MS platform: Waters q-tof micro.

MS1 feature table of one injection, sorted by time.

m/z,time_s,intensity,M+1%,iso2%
228.269,57,6.8e3,-,-
424.342,58,4.2e3,30,-
332.331,59,4.7e3,27,-
520.337,61,1.5e3,-,-
450.358,62,2.2e3,31,-
185.117,62,2.7e3,10,-
450.351,62,1.6e3,42,-
288.289,63,2.2e3,-,-
466.328,65,1.5e3,36,-
258.279,65,1.4e3,-,-
776.572,65,2.2e3,41,-
496.419,66,1.4e3,-,-
476.372,66,1.8e3,46,-
732.546,67,4.0e3,30,-
688.519,68,5.0e3,35,9
228.232,69,4.7e3,12,-
644.494,69,5.2e3,39,6
280.097,69,1.8e3,15,-
600.469,70,6.6e3,34,8
518.318,71,1.4e3,-,-
556.443,71,6.6e3,38,-
104.107,71,1.8e3,-,-
495.388,72,1.6e3,-,-
402.359,72,9.7e3,26,5
512.416,72,7.2e3,27,6
352.323,72,2.0e3,-,-
495.395,72,1.4e3,-,-
434.340,73,3.8e3,-,-
681.343,73,6.1e3,-,-
468.389,73,4.4e3,35,-
710.396,73,3.7e3,-,-
452.370,74,1.8e3,32,-
256.301,74,3.7e3,22,-
451.363,74,2.5e3,-,-
428.373,74,1.8e3,-,-
424.364,75,1.8e3,-,-
407.337,75,5.0e3,25,4
363.312,77,5.4e3,21,4
480.346,77,7.4e3,28,6
319.286,79,2.3e3,-,-
658.511,79,1.4e3,33,-
506.355,79,1.6e3,-,-
506.374,79,2.3e3,-,-
614.485,80,1.6e3,-,-
338.341,80,1.6e3,-,-
482.362,81,6.6e3,-,-
483.359,81,1.7e3,24,-
570.458,81,1.5e3,-,-
330.338,82,6.2e3,24,-
621.309,82,2.1e3,-,-
526.431,83,2.3e3,-,-
603.376,83,4.3e3,-,-
508.374,83,2.0e3,-,-
1163.789,84,3.0e3,82,35
866.608,85,3.3e3,89,-
545.408,85,2.9e3,31,-
863.596,85,2.5e3,84,-
563.804,85,2.3e3,-,-
482.408,85,1.6e3,-,-
602.379,85,1.1e4,-,-
563.665,85,5.3e3,-,-
1148.314,85,3.8e3,25,-
582.894,85,2.8e3,-,-
301.188,85,2.4e3,35,-
563.634,85,2.2e3,-,-
647.369,85,1.9e3,-,-
104.107,85,3.7e3,7,-
301.186,86,1.7e3,-,-
421.355,86,1.6e3,-,-
587.426,86,2.7e3,35,13
421.349,86,1.5e3,17,-
653.389,87,6.4e3,31,6
428.374,88,7.0e3,-,-
377.326,88,1.7e3,-,-
716.548,88,1.6e3,40,-
429.378,89,1.6e3,18,-
716.565,89,1.4e3,-,-
338.342,89,1.7e3,-,-
672.529,90,2.2e3,33,-
672.523,90,2.1e3,34,-
539.294,91,1.9e3,-,-
628.500,92,2.6e3,48,-
326.305,92,3.7e3,-,-
102.128,92,2.4e3,-,-
436.355,93,4.4e3,22,-
584.473,93,2.7e3,41,-
256.264,94,2.3e3,18,-
550.391,95,1.7e3,33,-
425.285,96,3.6e3,-,-
422.268,96,2.2e3,-,-
210.184,96,2.8e3,-,-
426.284,96,1.8e3,-,-
209.178,96,1.4e3,-,-
251.179,96,1.4e3,-,-
431.386,97,8.8e3,26,-
221.175,97,7.2e3,-,-
237.150,97,6.1e3,14,-
362.303,97,3.1e3,-,-
211.170,97,3.1e3,20,-
409.312,97,3.0e3,-,-
